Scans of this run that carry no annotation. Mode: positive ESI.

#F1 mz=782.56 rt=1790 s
66.74(15)|75.40(9)|85.49(9)|107.46(8)|132.60(8)|132.71(9)|146.99(9)|166.06(10)|184.07(100)|184.11(8)|185.08(18)|227.13(12)|288.15(12)|299.14(8)|337.09(10)|353.26(10)|485.15(8)|485.26(10)|497.13(12)|504.34(9)|508.67(9)|541.38(11)|577.64(11)|578.49(8)|594.18(8)|682.48(8)|691.24(9)|712.58(9)|719.75(8)|727.80(8)|752.25(10)|759.26(8)|767.53(8)|772.43(8)|780.56(17)|782.56(30)

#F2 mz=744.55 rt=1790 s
59.63(34)|109.11(35)|135.11(26)|152.15(26)|184.08(100)|213.15(35)|241.14(29)|265.24(39)|268.13(33)|300.15(26)|308.30(34)|310.06(36)|313.27(35)|337.27(32)|341.31(26)|418.87(44)|491.23(28)|504.32(28)|516.29(37)|536.21(29)|578.28(41)|601.52(45)|602.56(26)|603.52(48)|603.54(28)|604.55(36)|659.29(29)|662.32(31)|668.40(45)|673.72(31)|707.37(26)|721.72(45)|724.38(29)|740.50(26)|741.58(38)|744.54(45)

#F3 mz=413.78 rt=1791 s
54.09(36)|91.06(35)|93.07(43)|121.12(41)|136.93(37)|157.54(33)|217.46(32)|239.29(42)|240.04(34)|243.64(33)|265.28(31)|283.14(31)|293.17(31)|304.63(39)|319.19(34)|319.24(31)|337.21(50)|339.22(100)|340.23(47)|356.86(32)|357.23(31)|357.85(32)|364.00(34)|369.23(34)|371.27(90)|371.76(44)|372.27(32)|380.76(36)|380.78(32)|382.58(34)|391.74(34)|392.27(41)|395.26(35)|395.83(36)|412.24(43)|413.79(36)

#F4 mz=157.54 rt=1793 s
49.44(49)|53.82(5)|62.44(40)|73.02(15)|75.06(38)|88.96(35)|106.97(51)|106.99(29)|112.06(32)|115.96(77)|116.93(30)|117.94(39)|124.97(44)|133.98(50)|134.48(100)|134.94(62)|137.49(12)|142.99(55)|143.48(38)|146.50(39)|157.14(41)

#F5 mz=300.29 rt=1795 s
63.45(22)|97.99(23)|100.89(23)|104.07(17)|130.94(24)|150.97(21)|170.07(26)|174.01(22)|178.99(21)|193.08(15)|197.77(21)|200.53(26)|209.59(18)|214.90(22)|215.88(19)|220.04(17)|228.98(20)|230.93(17)|240.10(23)|240.16(25)|241.10(19)|252.95(22)|266.12(20)|266.96(18)|267.10(23)|267.66(21)|268.15(19)|268.63(22)|274.93(18)|275.26(20)|276.65(22)|282.91(19)|289.57(17)|300.20(19)|300.29(100)|300.53(18)

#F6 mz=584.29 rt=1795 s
64.31(23)|104.11(30)|120.08(27)|121.10(21)|139.23(25)|146.98(41)|147.99(22)|184.07(28)|202.96(23)|217.12(23)|266.64(24)|269.12(23)|311.25(100)|312.26(41)|333.24(22)|339.08(25)|369.35(25)|390.91(21)|426.60(29)|429.19(22)|448.65(22)|457.23(36)|473.90(23)|478.28(24)|494.32(27)|505.31(23)|510.21(29)|513.29(29)|515.30(22)|516.31(72)|517.20(31)|517.31(41)|527.55(24)|532.75(25)|539.78(30)|584.24(24)

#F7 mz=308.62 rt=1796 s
65.88(14)|84.99(19)|117.08(17)|129.53(28)|130.51(18)|138.53(25)|141.52(28)|156.87(18)|162.95(15)|166.07(23)|166.54(24)|168.89(14)|171.01(11)|184.07(16)|189.13(24)|208.03(17)|209.16(20)|225.09(18)|230.93(26)|237.22(17)|245.90(17)|249.90(15)|266.64(100)|267.25(26)|272.89(18)|274.96(12)|275.64(21)|276.15(18)|277.16(17)|282.28(13)|285.96(13)|293.22(20)|294.61(30)|298.14(10)|300.98(17)|308.61(20)

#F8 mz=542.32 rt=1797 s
83.63(20)|104.12(30)|119.09(27)|132.08(18)|166.08(25)|167.06(21)|178.19(22)|184.07(92)|185.08(41)|196.13(23)|202.35(18)|248.90(20)|253.48(24)|297.62(24)|309.78(19)|332.88(22)|341.10(22)|361.27(19)|372.30(20)|420.98(20)|423.50(18)|433.63(18)|480.51(20)|480.84(20)|482.26(25)|495.32(19)|505.23(20)|507.50(20)|513.30(23)|513.81(20)|519.01(18)|520.74(20)|524.31(43)|529.79(22)|540.29(20)|542.32(100)

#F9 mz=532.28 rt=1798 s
104.10(55)|140.14(59)|184.07(57)|192.95(57)|233.03(67)|238.14(61)|242.99(55)|268.06(64)|285.28(58)|292.41(51)|327.09(58)|366.72(59)|378.22(58)|383.99(54)|402.13(51)|421.19(58)|434.68(58)|458.73(59)|465.97(61)|474.07(67)|476.30(59)|479.29(54)|489.06(71)|494.40(53)|495.33(59)|495.74(55)|497.69(83)|500.69(68)|513.28(55)|516.29(54)|520.02(58)|520.72(54)|523.56(53)|530.29(58)|532.29(100)|532.35(55)

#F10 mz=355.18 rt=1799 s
55.45(27)|78.08(33)|102.93(27)|104.13(29)|106.80(27)|130.03(30)|136.92(27)|177.50(34)|180.95(45)|185.08(34)|189.51(34)|196.06(27)|212.92(37)|213.01(28)|240.12(28)|265.27(28)|266.64(28)|267.12(37)|267.61(34)|273.08(30)|274.43(36)|275.61(31)|276.71(32)|308.62(36)|309.12(34)|311.26(32)|312.09(31)|313.29(27)|319.12(30)|319.26(28)|319.63(29)|320.89(28)|329.21(41)|331.31(100)|334.11(39)|335.60(40)

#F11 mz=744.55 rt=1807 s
66.96(37)|104.12(26)|105.12(29)|184.07(44)|353.05(30)|356.22(25)|361.22(31)|413.26(27)|419.83(38)|460.33(31)|463.33(31)|467.31(23)|480.86(28)|492.21(23)|499.11(27)|503.22(39)|532.27(21)|542.46(23)|547.28(25)|575.56(21)|596.44(28)|601.51(23)|602.28(36)|602.56(24)|603.53(100)|606.49(27)|619.99(27)|635.24(31)|636.50(31)|645.69(31)|653.30(35)|701.15(37)|727.26(23)|734.06(24)|742.53(41)|744.56(48)

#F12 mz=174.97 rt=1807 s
66.73(42)|97.99(23)|98.99(51)|103.06(45)|106.99(38)|107.36(42)|111.85(42)|115.97(32)|128.97(37)|131.52(26)|133.98(37)|134.95(42)|138.95(36)|149.03(25)|150.98(35)|151.48(45)|151.56(25)|152.08(36)|152.10(50)|152.95(34)|156.74(16)|156.96(100)|157.96(45)|159.89(29)|174.98(69)|175.12(36)

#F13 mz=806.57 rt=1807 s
104.11(32)|123.09(43)|125.00(35)|134.90(34)|146.98(65)|148.99(36)|151.15(47)|184.07(100)|184.11(45)|266.24(31)|308.02(32)|331.11(40)|394.03(32)|403.98(31)|420.17(41)|487.21(32)|521.26(38)|598.03(41)|603.55(32)|605.58(33)|623.50(57)|624.50(39)|625.57(34)|626.56(34)|641.31(33)|658.66(37)|679.02(46)|738.17(38)|739.53(30)|747.48(37)|753.14(30)|753.29(32)|763.18(33)|804.35(35)|804.54(40)|806.58(61)

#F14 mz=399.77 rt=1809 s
123.05(42)|149.54(50)|159.54(48)|162.95(50)|163.01(69)|166.07(48)|179.98(42)|180.95(47)|205.97(43)|246.98(41)|264.28(51)|273.98(47)|277.15(41)|284.12(42)|293.19(99)|295.19(53)|299.90(43)|313.24(43)|319.19(79)|319.21(45)|321.20(51)|325.08(47)|332.11(45)|337.20(60)|339.22(41)|340.23(51)|352.58(44)|357.23(53)|367.19(85)|378.27(41)|378.74(46)|379.25(41)|379.75(100)|382.16(41)|386.77(41)|389.28(44)

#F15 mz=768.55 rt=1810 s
70.50(35)|93.07(32)|121.11(44)|143.90(45)|161.14(32)|184.08(78)|205.01(50)|210.96(45)|260.50(46)|299.16(32)|330.28(41)|331.06(39)|358.30(35)|366.15(32)|506.49(32)|520.52(40)|559.74(41)|586.46(32)|623.51(50)|624.59(35)|626.53(32)|627.53(100)|628.54(40)|671.07(44)|691.22(32)|704.20(33)|716.80(41)|737.44(44)|744.33(32)|747.91(40)|764.44(39)|764.66(39)|765.42(40)|766.04(34)|766.56(33)|768.56(47)

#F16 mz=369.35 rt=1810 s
87.01(98)|107.08(74)|107.66(77)|117.04(80)|135.11(77)|138.53(77)|160.11(91)|164.03(75)|165.16(74)|169.05(83)|189.04(78)|195.26(75)|202.94(71)|207.08(95)|244.03(85)|257.86(100)|266.64(71)|281.01(66)|295.08(94)|295.44(85)|305.89(75)|308.74(86)|311.08(72)|314.75(77)|314.76(86)|315.74(97)|318.50(66)|323.74(89)|324.25(95)|326.86(72)|344.57(65)|346.17(72)|362.26(85)|365.13(69)|367.21(83)|367.34(74)

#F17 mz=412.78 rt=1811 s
125.00(38)|131.53(42)|133.92(36)|147.54(50)|149.54(37)|157.54(37)|158.93(39)|198.96(34)|213.57(40)|214.59(42)|234.97(35)|239.15(35)|240.03(36)|258.05(42)|270.10(37)|277.67(36)|280.26(41)|298.41(36)|319.19(50)|321.21(100)|321.25(37)|322.22(35)|335.18(42)|336.91(34)|337.21(40)|339.22(88)|340.19(33)|357.22(70)|362.38(35)|362.75(35)|371.77(39)|379.15(36)|380.28(48)|380.77(44)|391.77(42)|400.81(43)

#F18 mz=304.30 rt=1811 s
127.12(51)|134.10(77)|134.94(84)|136.92(49)|197.54(47)|198.06(43)|210.96(53)|212.24(62)|218.90(47)|225.89(72)|228.98(55)|234.94(55)|246.12(57)|246.92(78)|247.03(53)|247.99(66)|253.64(54)|257.13(64)|259.43(47)|263.90(54)|266.85(95)|274.66(82)|275.65(54)|280.17(57)|281.25(54)|281.63(64)|282.65(77)|283.64(58)|285.11(50)|286.99(58)|290.47(74)|291.64(47)|292.13(72)|297.92(59)|301.65(54)|304.30(100)

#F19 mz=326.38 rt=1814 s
69.98(38)|129.07(36)|136.93(38)|144.06(30)|153.96(36)|157.54(47)|170.65(36)|171.11(29)|184.21(30)|186.21(28)|214.08(27)|218.13(28)|229.12(31)|246.89(29)|251.11(26)|254.90(26)|261.11(26)|262.94(28)|272.97(31)|278.64(34)|279.14(37)|279.61(45)|281.66(37)|282.67(32)|284.12(33)|285.30(30)|287.65(37)|287.93(34)|292.13(27)|294.41(30)|300.71(34)|304.94(27)|324.21(31)|324.26(36)|326.15(39)|326.38(100)

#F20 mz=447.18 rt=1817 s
46.85(39)|58.19(39)|112.49(39)|118.92(39)|136.93(34)|147.12(53)|192.97(41)|208.92(33)|241.16(42)|258.04(39)|271.65(38)|282.64(48)|310.17(37)|311.20(39)|339.22(35)|340.28(35)|346.99(38)|361.11(34)|363.21(34)|395.66(34)|398.57(34)|399.77(50)|400.27(43)|402.24(34)|404.85(34)|408.60(39)|408.78(79)|409.57(46)|412.16(46)|413.77(34)|414.57(37)|420.84(34)|424.18(47)|438.86(35)|445.29(51)|447.18(100)

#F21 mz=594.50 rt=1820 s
92.21(28)|119.09(32)|176.96(34)|184.08(32)|210.98(35)|243.08(29)|262.25(33)|294.95(26)|299.13(28)|309.15(26)|313.27(29)|346.05(35)|353.26(27)|367.12(26)|423.37(31)|428.19(32)|460.76(22)|463.32(23)|484.23(35)|488.86(41)|512.29(23)|513.78(35)|516.31(23)|517.30(22)|525.27(25)|547.23(33)|550.19(35)|557.48(25)|562.69(25)|565.83(38)|566.15(29)|566.37(24)|588.84(26)|592.32(25)|594.51(100)|594.89(25)

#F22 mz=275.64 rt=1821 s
59.47(37)|61.22(36)|130.15(30)|136.93(33)|138.52(45)|140.92(53)|148.53(55)|160.97(35)|161.70(32)|166.71(31)|168.04(56)|173.14(39)|184.60(41)|186.93(34)|196.92(31)|198.21(31)|198.94(35)|212.91(39)|213.08(38)|215.93(41)|217.96(47)|224.95(39)|226.94(45)|233.12(46)|234.95(65)|235.95(44)|240.41(42)|241.08(34)|241.99(39)|242.41(31)|251.13(49)|256.96(42)|257.97(56)|258.97(36)|266.65(42)|275.65(100)

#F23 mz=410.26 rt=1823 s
109.11(36)|122.02(37)|141.13(34)|181.02(37)|238.26(45)|246.12(52)|248.58(47)|252.65(36)|254.62(43)|257.64(35)|264.13(38)|264.28(36)|313.20(46)|319.19(36)|321.21(59)|322.20(57)|323.21(35)|337.19(89)|338.21(49)|339.22(100)|342.75(38)|357.23(64)|358.24(59)|362.41(39)|362.75(45)|370.89(38)|371.27(47)|372.51(40)|380.27(76)|381.56(43)|382.18(36)|382.86(35)|384.57(36)|385.91(37)|391.75(41)|410.26(55)

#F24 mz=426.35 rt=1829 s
105.12(39)|124.13(36)|125.00(35)|140.96(44)|184.08(31)|187.52(35)|213.09(38)|221.00(35)|236.99(36)|241.09(37)|245.61(42)|264.83(34)|266.64(52)|268.15(31)|270.17(46)|277.15(46)|299.14(45)|305.23(43)|311.19(31)|315.63(34)|319.08(46)|321.21(44)|336.90(38)|337.64(35)|343.20(34)|345.22(35)|348.63(45)|363.16(33)|367.26(33)|382.06(35)|383.59(34)|387.85(44)|401.19(48)|405.79(34)|423.77(34)|426.36(100)

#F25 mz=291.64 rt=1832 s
57.43(35)|104.11(42)|129.52(53)|138.53(100)|140.96(41)|147.04(40)|149.56(53)|151.05(47)|157.96(43)|184.11(45)|203.13(54)|206.04(48)|211.00(38)|213.14(37)|222.03(38)|224.13(43)|225.72(64)|240.04(38)|240.14(45)|248.66(41)|258.14(39)|259.67(46)|260.90(44)|264.96(41)|267.09(45)|267.17(41)|269.68(42)|270.03(44)|275.64(65)|276.15(59)|279.04(38)|280.41(44)|282.09(36)|288.95(43)|291.64(44)|291.90(41)

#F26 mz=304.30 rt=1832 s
47.59(49)|62.70(33)|91.10(42)|104.11(35)|130.55(52)|131.00(29)|136.93(30)|147.54(28)|156.98(34)|158.95(30)|172.96(52)|182.60(52)|184.03(31)|192.96(30)|199.10(39)|213.01(31)|214.92(40)|221.21(30)|224.93(34)|225.05(45)|239.16(30)|255.12(35)|260.63(47)|263.93(30)|269.93(32)|270.42(29)|271.66(43)|276.67(60)|281.17(34)|282.63(63)|289.95(43)|291.64(46)|292.91(31)|296.07(29)|299.90(30)|304.30(100)

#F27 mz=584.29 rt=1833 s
64.60(21)|104.11(25)|184.08(25)|190.12(21)|201.97(19)|244.50(26)|275.63(29)|299.14(49)|331.29(22)|367.16(20)|419.11(19)|430.32(19)|451.85(29)|457.24(38)|458.23(23)|479.79(23)|484.85(29)|486.25(19)|492.79(20)|509.03(24)|516.31(100)|517.32(35)|536.76(23)|537.72(25)|538.29(25)|542.17(19)|545.03(20)|560.10(19)|563.89(20)|569.47(24)|576.52(20)|577.33(25)|581.35(22)|581.40(18)|581.91(22)|584.57(26)

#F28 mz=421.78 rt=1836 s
134.00(26)|162.95(32)|208.08(27)|228.97(27)|240.10(30)|256.15(35)|257.22(31)|275.66(48)|287.14(47)|289.59(27)|299.14(26)|300.15(26)|313.20(30)|315.07(25)|322.61(30)|339.22(42)|339.29(25)|341.21(26)|343.10(26)|354.19(26)|369.22(28)|371.28(25)|371.44(26)|372.29(25)|378.74(34)|384.55(26)|399.77(100)|400.27(32)|400.63(26)|400.76(28)|400.79(32)|409.14(32)|409.20(31)|411.26(30)|420.19(32)|421.70(32)

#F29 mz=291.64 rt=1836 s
86.97(35)|122.06(32)|138.53(30)|141.10(20)|148.75(20)|158.04(29)|162.95(22)|166.08(27)|166.53(28)|190.96(22)|191.79(29)|201.04(20)|210.98(31)|220.93(34)|227.11(21)|234.94(30)|238.14(23)|239.98(21)|240.09(24)|247.10(22)|257.63(35)|260.92(31)|263.12(27)|263.92(23)|265.61(27)|266.42(25)|266.65(37)|269.13(35)|269.65(22)|271.17(23)|275.64(100)|276.15(32)|276.64(25)|277.64(44)|289.13(20)|291.65(68)

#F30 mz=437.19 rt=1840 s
49.23(40)|124.12(42)|184.07(30)|185.08(36)|213.89(32)|255.21(34)|259.09(35)|275.64(37)|301.16(38)|314.11(45)|316.84(39)|322.59(33)|334.11(41)|339.23(32)|339.26(32)|339.89(33)|342.18(44)|350.08(32)|351.23(31)|357.23(36)|371.25(36)|374.90(35)|380.28(41)|380.77(36)|386.29(34)|389.28(57)|392.78(43)|395.73(40)|396.89(32)|413.23(32)|413.72(46)|413.79(31)|414.30(60)|429.35(32)|437.19(100)|437.29(31)

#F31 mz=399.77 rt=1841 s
125.00(53)|129.53(33)|163.02(36)|181.03(31)|188.04(36)|269.68(36)|275.64(30)|297.63(31)|305.74(38)|311.19(52)|317.18(62)|319.19(42)|320.20(38)|325.25(38)|329.21(30)|330.21(31)|339.22(69)|340.21(30)|349.64(40)|354.10(34)|358.14(30)|359.25(49)|363.32(30)|367.19(57)|367.25(31)|368.19(52)|375.15(34)|377.76(100)|378.27(53)|378.42(30)|378.74(70)|380.24(32)|387.85(33)|389.24(40)|391.17(30)|399.70(38)

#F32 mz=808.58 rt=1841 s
72.00(28)|74.20(23)|104.10(27)|108.88(18)|147.00(32)|167.09(26)|184.07(64)|185.08(26)|265.25(36)|319.43(21)|339.28(25)|467.24(26)|468.26(18)|507.37(22)|509.17(20)|517.30(20)|522.18(19)|526.33(22)|574.78(25)|608.50(22)|625.48(19)|625.54(43)|627.53(26)|628.60(25)|639.94(20)|662.18(36)|670.46(20)|671.49(20)|714.20(21)|723.11(22)|749.92(26)|756.65(19)|762.16(27)|805.26(19)|806.57(55)|808.57(100)

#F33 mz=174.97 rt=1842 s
79.63(30)|106.09(37)|107.00(45)|115.05(5)|134.94(30)|137.49(21)|138.95(20)|142.60(60)|146.08(35)|155.55(28)|155.66(20)|155.79(23)|156.10(16)|156.96(100)|159.91(16)|160.28(25)|161.97(23)|168.85(18)|174.97(63)|174.99(23)

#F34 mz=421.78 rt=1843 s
98.99(28)|111.00(32)|125.00(41)|157.54(36)|163.01(38)|184.08(32)|205.92(33)|247.50(29)|247.94(29)|255.11(28)|256.66(30)|267.94(30)|270.06(28)|277.62(33)|301.09(38)|313.20(29)|319.61(30)|331.23(36)|339.22(100)|350.89(28)|357.22(32)|371.28(50)|371.77(30)|372.27(30)|376.60(38)|378.75(33)|389.86(32)|392.11(46)|398.18(32)|399.04(34)|404.26(34)|408.80(34)|411.60(29)|413.92(35)|420.24(31)|421.76(32)

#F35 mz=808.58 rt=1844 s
50.67(17)|99.73(23)|146.98(17)|147.77(23)|173.60(16)|184.07(50)|227.12(18)|265.25(16)|438.19(18)|487.21(16)|494.33(22)|525.37(17)|528.32(18)|605.55(17)|606.57(17)|616.78(19)|625.52(29)|626.50(22)|627.50(17)|628.55(25)|673.31(17)|714.19(18)|731.78(17)|748.35(20)|749.04(16)|749.54(17)|760.49(19)|787.99(24)|795.96(16)|806.55(16)|806.56(27)|806.68(23)|808.24(18)|808.58(100)|808.69(19)|808.85(24)

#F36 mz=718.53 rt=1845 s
78.37(38)|135.13(39)|163.15(38)|165.14(36)|174.16(35)|184.07(100)|243.61(46)|264.26(35)|280.26(36)|282.27(37)|283.29(41)|330.52(43)|340.30(38)|361.27(42)|413.28(38)|434.83(37)|437.18(53)|448.22(37)|518.50(44)|536.52(54)|547.82(49)|575.50(63)|576.53(43)|577.51(90)|578.53(80)|579.78(46)|581.57(55)|622.97(44)|642.71(50)|643.36(36)|698.56(80)|699.57(42)|707.47(42)|716.36(45)|718.54(58)|718.59(41)

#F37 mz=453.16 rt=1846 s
121.62(15)|139.13(18)|144.10(16)|155.01(16)|175.54(19)|185.24(14)|210.18(17)|216.05(14)|249.99(13)|266.72(13)|280.26(13)|300.28(16)|311.26(23)|337.77(15)|356.59(15)|369.15(14)|371.76(13)|373.89(13)|388.74(16)|389.72(17)|391.22(15)|394.85(17)|400.26(15)|401.23(13)|408.28(15)|420.21(15)|420.82(16)|427.83(15)|428.81(20)|435.31(20)|441.56(23)|441.88(16)|442.24(16)|446.54(19)|453.17(100)|453.24(22)

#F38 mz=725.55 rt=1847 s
49.44(35)|104.13(39)|169.87(44)|211.11(46)|215.18(36)|246.53(44)|251.24(40)|266.28(35)|267.23(30)|295.06(38)|308.32(46)|318.21(42)|322.98(30)|368.93(32)|391.11(30)|416.21(34)|437.19(32)|480.89(32)|494.32(47)|514.30(40)|522.51(37)|523.46(50)|542.49(98)|543.49(76)|545.49(31)|561.64(41)|576.72(44)|589.51(31)|626.97(46)|639.69(31)|672.88(32)|679.18(31)|693.10(34)|698.52(31)|723.55(48)|725.55(100)

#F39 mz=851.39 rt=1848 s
94.11(6)|131.23(5)|146.99(5)|184.08(5)|186.85(5)|224.87(6)|232.79(5)|237.08(6)|249.06(5)|314.86(5)|329.99(6)|341.89(6)|351.56(6)|363.97(5)|366.14(7)|369.35(5)|409.10(6)|413.21(6)|437.00(5)|437.19(100)|438.20(47)|438.25(8)|439.20(9)|439.24(15)|456.25(5)|457.21(5)|503.26(5)|538.30(7)|557.82(6)|643.43(5)|781.24(5)|783.77(5)|810.57(5)|847.58(5)|847.77(6)|848.61(5)

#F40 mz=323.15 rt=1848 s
92.72(21)|154.94(25)|159.00(32)|169.05(30)|174.06(31)|175.06(33)|184.07(29)|184.57(35)|194.97(22)|210.98(33)|218.90(21)|227.10(40)|235.96(21)|236.09(27)|237.88(27)|240.14(35)|245.10(35)|257.89(20)|258.92(20)|263.87(20)|266.64(24)|267.65(41)|269.92(29)|270.93(38)|276.61(20)|279.97(18)|280.05(26)|285.71(32)|291.89(22)|292.99(38)|299.89(27)|300.90(21)|310.05(21)|316.01(21)|323.15(100)|323.19(19)

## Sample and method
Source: Mus musculus
MS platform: maXis
Material: intestine
Data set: Autism MIA mouse model 20140808
